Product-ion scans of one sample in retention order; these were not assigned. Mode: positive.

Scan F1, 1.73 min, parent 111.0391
88.021 999
96.008 599
97.029 590
99.013 654

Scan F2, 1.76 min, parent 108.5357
87.002 999
90.946 578
96.008 500
97.025 285

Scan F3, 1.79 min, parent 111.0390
87.004 999
88.022 539
97.035 426
99.014 279
99.065 113
99.100 98
111.036 309

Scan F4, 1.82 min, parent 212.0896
130.085 752
130.964 646
132.022 728
151.928 341
162.001 529
167.947 376
172.959 882
174.954 223
177.035 399
183.152 317
194.941 529
195.118 646
210.137 869
212.088 999

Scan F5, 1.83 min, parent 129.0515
110.016 698
110.058 591
111.112 601
129.050 999

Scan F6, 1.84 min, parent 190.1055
87.054 144
106.088 425
116.073 287
124.969 150
125.986 400
130.088 300
131.933 187
134.035 312
143.995 194
149.952 337
167.954 412
167.978 999
172.097 281
190.108 699

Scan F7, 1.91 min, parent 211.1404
114.090 268
130.089 885
131.969 503
131.988 195
132.141 138
135.119 520
138.996 471
162.011 414
171.110 366
184.997 366
191.087 227
193.051 390
193.950 357
194.939 276
208.131 422
211.144 999

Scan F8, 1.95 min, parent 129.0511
97.027 843
105.036 999
110.018 908
112.040 791
123.943 649
129.051 661

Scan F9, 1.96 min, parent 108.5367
83.000 415
86.004 352
87.003 999
89.009 295
96.014 358
98.013 383
99.136 107
102.053 138
104.991 415
105.847 38

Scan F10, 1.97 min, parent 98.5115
79.017 696
80.991 459
87.002 999
88.020 598

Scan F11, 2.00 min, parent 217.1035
115.975 250
131.969 305
144.081 180
151.977 270
155.011 255
159.976 260
183.095 200
189.009 225
194.942 290
195.976 270
198.057 160
206.028 30
217.102 999

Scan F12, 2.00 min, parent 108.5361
86.008 805
87.003 375
90.948 721
96.010 805
97.023 833
99.011 999

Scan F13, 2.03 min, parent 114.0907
96.078 189
97.062 222
114.093 999

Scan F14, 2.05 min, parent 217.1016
97.100 256
120.960 220
140.960 350
144.078 309
145.094 125
145.967 105
153.092 241
154.989 188
175.958 272
176.931 335
183.100 293
194.950 235
199.101 288
199.130 267
200.108 335
217.105 999

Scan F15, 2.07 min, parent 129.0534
96.867 193
97.029 631
101.063 464
111.983 333
113.967 272
117.959 508
129.052 999

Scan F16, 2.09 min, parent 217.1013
141.977 331
144.078 425
144.977 281
145.082 166
147.098 138
153.126 237
158.135 99
159.971 320
173.103 237
177.011 66
183.106 287
186.928 381
195.000 88
199.995 248
217.101 999

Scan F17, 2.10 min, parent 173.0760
109.099 432
128.073 228
131.927 275
131.965 391
132.008 415
143.959 240
144.972 269
147.043 339
150.011 257
150.037 444
151.035 234
153.079 380
156.990 304
157.085 228
164.914 58
173.080 999

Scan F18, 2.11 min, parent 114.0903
105.004 155
114.090 999

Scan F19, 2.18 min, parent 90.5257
88.028 999
89.022 697
90.524 683

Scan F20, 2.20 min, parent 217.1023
126.953 344
127.112 228
153.092 239
154.072 294
158.160 300
174.973 344
194.945 233
194.992 166
199.102 189
209.035 283
217.104 999

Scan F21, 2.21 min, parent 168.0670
84.957 564
89.056 166
125.056 370
125.987 351
126.962 453
127.976 592
128.035 472
131.972 592
149.099 481
151.095 999
153.202 130
168.066 407

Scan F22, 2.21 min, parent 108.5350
81.072 749
87.005 812
90.946 587
96.014 999
97.029 712
98.017 637

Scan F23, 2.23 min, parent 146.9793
123.958 202
126.043 257
128.952 440
133.969 486
143.007 550
146.980 999

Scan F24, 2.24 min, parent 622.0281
159.973 366
163.035 139
228.907 285
236.962 186
247.928 209
293.114 267
300.839 226
314.973 366
318.064 151
320.365 163
329.925 209
342.942 261
386.096 209
419.779 308
424.968 157
459.083 256
462.954 209
497.947 308
536.164 244
541.346 337
555.203 168
558.021 151
586.139 221
588.070 337
588.220 256
592.330 151
593.007 151
622.028 999

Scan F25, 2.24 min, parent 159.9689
85.028 310
97.066 345
97.969 366
113.964 443
115.033 535
118.941 274
125.998 331
127.051 535
130.962 422
131.969 295
141.955 366
143.035 352
143.066 471
143.997 302
148.001 366
149.016 429
159.966 999

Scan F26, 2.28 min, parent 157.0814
115.966 446
116.970 347
117.845 120
117.873 92
139.116 227
150.993 425
157.080 999

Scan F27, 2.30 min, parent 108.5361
92.047 227
96.012 999
98.015 329
98.908 85
99.959 216

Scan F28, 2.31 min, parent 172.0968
87.048 582
101.940 401
114.095 653
125.094 228
130.964 378
131.928 488
143.995 472
148.977 260
149.053 236
154.984 409
157.990 582
163.030 212
167.093 47
172.099 999

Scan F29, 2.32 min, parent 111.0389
79.017 381
87.003 999
88.023 370
90.010 425
91.025 353
92.037 83
96.007 679
97.027 337
98.928 144
99.012 773
99.939 72
100.013 386
100.032 657
101.075 94
106.909 105
109.028 281

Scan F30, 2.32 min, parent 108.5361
89.005 755
89.961 146
90.949 573
97.938 999
106.033 682

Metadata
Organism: Homo sapiens
Mass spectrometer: maXis
Study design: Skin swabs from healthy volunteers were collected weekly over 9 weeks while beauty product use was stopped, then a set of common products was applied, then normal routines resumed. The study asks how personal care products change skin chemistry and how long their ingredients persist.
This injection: treatment: personal products before study; clinical group: healthy; method: C18 positive ESI, maXis Q-TOF; time: week 0; material: skin swab, Face
Project: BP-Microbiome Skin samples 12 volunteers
